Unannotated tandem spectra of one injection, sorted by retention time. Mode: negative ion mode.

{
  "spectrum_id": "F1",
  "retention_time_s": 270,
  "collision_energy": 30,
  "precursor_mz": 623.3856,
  "peaks": [[596.344,0.10],[596.363,0.46],[596.391,0.31],[623.390,1.00]]
}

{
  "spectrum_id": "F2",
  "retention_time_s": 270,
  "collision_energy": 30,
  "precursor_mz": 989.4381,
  "peaks": [[916.396,0.05],[989.444,1.00]]
}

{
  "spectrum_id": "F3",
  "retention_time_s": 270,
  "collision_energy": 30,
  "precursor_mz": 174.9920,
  "peaks": [[59.015,1.00],[114.968,0.12]]
}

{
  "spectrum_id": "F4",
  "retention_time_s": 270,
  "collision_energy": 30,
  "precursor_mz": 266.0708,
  "peaks": [[96.960,1.00],[112.015,0.14],[137.014,0.24]]
}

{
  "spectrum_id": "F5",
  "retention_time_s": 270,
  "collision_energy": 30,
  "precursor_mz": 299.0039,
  "peaks": [[59.013,1.00],[156.979,0.48],[157.032,0.08],[173.012,0.35],[217.006,0.72],[223.025,0.13]]
}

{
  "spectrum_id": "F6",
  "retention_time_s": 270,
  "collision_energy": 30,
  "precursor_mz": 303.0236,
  "peaks": [[59.015,0.38],[159.009,1.00],[161.010,0.29]]
}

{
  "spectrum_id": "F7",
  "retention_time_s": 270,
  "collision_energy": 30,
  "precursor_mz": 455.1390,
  "peaks": [[129.019,1.00],[418.892,0.64]]
}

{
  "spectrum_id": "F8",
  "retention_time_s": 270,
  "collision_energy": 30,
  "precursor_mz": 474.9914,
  "peaks": [[142.978,0.32],[174.994,0.07],[240.957,0.17],[314.963,1.00],[316.998,1.00],[332.974,0.39]]
}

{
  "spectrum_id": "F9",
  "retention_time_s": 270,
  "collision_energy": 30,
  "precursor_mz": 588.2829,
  "peaks": [[446.066,1.00]]
}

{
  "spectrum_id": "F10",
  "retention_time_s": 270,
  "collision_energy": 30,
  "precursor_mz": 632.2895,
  "peaks": [[596.366,0.11],[632.298,1.00]]
}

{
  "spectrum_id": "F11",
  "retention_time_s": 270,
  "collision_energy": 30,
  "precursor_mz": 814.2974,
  "peaks": [[814.281,1.00],[814.311,0.71],[814.336,0.26],[814.446,0.26],[814.480,0.06]]
}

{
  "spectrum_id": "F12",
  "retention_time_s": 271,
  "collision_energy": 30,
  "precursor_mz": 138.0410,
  "peaks": [[45.994,0.44],[108.023,1.00]]
}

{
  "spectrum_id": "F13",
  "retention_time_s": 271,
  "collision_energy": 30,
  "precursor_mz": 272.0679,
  "peaks": [[59.013,0.11],[61.991,0.31],[130.087,1.00],[141.013,0.18]]
}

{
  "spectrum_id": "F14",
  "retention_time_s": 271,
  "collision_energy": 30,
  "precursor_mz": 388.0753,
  "peaks": [[212.069,1.00]]
}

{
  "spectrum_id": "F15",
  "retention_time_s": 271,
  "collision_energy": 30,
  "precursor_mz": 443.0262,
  "peaks": [[159.020,0.34],[216.998,1.00],[301.029,0.94]]
}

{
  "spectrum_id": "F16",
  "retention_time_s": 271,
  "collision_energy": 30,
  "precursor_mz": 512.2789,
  "peaks": [[455.265,0.32],[485.267,1.00],[485.297,0.33],[512.282,0.60]]
}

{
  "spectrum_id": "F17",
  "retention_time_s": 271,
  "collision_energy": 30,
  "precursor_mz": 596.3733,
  "peaks": [[428.285,0.17],[434.936,0.23],[442.296,0.17],[552.050,0.32],[596.373,1.00]]
}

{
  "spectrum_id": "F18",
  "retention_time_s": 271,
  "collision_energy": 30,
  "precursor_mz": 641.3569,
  "peaks": [[641.358,1.00],[641.427,0.14]]
}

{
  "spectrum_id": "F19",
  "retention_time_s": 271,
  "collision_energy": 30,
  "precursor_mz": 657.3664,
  "peaks": [[597.372,0.21],[630.353,1.00],[657.376,0.36]]
}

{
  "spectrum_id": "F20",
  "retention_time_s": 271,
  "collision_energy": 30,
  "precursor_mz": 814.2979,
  "peaks": [[538.260,0.02],[538.275,0.03],[686.324,0.05],[770.307,0.13],[814.302,1.00]]
}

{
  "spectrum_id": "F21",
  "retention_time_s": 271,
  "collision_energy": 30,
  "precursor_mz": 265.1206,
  "peaks": [[96.959,1.00]]
}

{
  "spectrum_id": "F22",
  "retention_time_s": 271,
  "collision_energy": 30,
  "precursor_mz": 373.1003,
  "peaks": [[59.013,0.35],[291.045,0.55],[319.077,1.00],[346.091,0.74]]
}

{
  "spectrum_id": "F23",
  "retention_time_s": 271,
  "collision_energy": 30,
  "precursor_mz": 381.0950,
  "peaks": [[147.100,0.69],[149.116,0.55],[201.028,0.32],[217.005,1.00],[260.958,0.18]]
}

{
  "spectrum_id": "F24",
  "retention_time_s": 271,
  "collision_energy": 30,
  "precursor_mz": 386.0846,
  "peaks": [[61.991,0.36],[266.080,1.00]]
}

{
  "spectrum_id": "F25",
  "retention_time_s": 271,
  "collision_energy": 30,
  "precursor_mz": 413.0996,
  "peaks": [[61.988,1.00],[114.054,0.20]]
}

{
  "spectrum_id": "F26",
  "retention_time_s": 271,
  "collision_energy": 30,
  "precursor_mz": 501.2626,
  "peaks": [[201.029,0.30],[217.003,1.00],[343.038,0.07],[359.006,0.24],[501.260,0.28]]
}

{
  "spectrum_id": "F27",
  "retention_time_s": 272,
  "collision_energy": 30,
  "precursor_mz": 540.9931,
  "peaks": [[301.030,0.23],[396.938,0.27],[399.001,0.27],[414.977,0.73],[467.316,0.10],[497.269,1.00],[505.046,0.10],[511.281,0.10]]
}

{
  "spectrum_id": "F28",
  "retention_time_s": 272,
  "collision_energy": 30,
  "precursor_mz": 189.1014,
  "peaks": [[59.015,1.00]]
}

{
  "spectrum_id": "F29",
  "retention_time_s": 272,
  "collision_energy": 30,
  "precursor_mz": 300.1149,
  "peaks": [[59.014,0.81],[60.015,1.00],[154.055,0.87],[173.013,0.31],[174.016,0.62]]
}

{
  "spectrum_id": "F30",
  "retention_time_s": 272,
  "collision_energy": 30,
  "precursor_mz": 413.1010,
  "peaks": [[59.014,0.11],[61.989,1.00],[129.065,0.07],[383.185,0.12]]
}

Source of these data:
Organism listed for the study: Galaxea fascicularis, Clavularia inflata
Mass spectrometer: ABI Sciex 6600 TripleTOF
Run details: time: 72 h; material: whole coral holobiont; method: HILIC, negative mode; treatment: control (27 °C)
Project: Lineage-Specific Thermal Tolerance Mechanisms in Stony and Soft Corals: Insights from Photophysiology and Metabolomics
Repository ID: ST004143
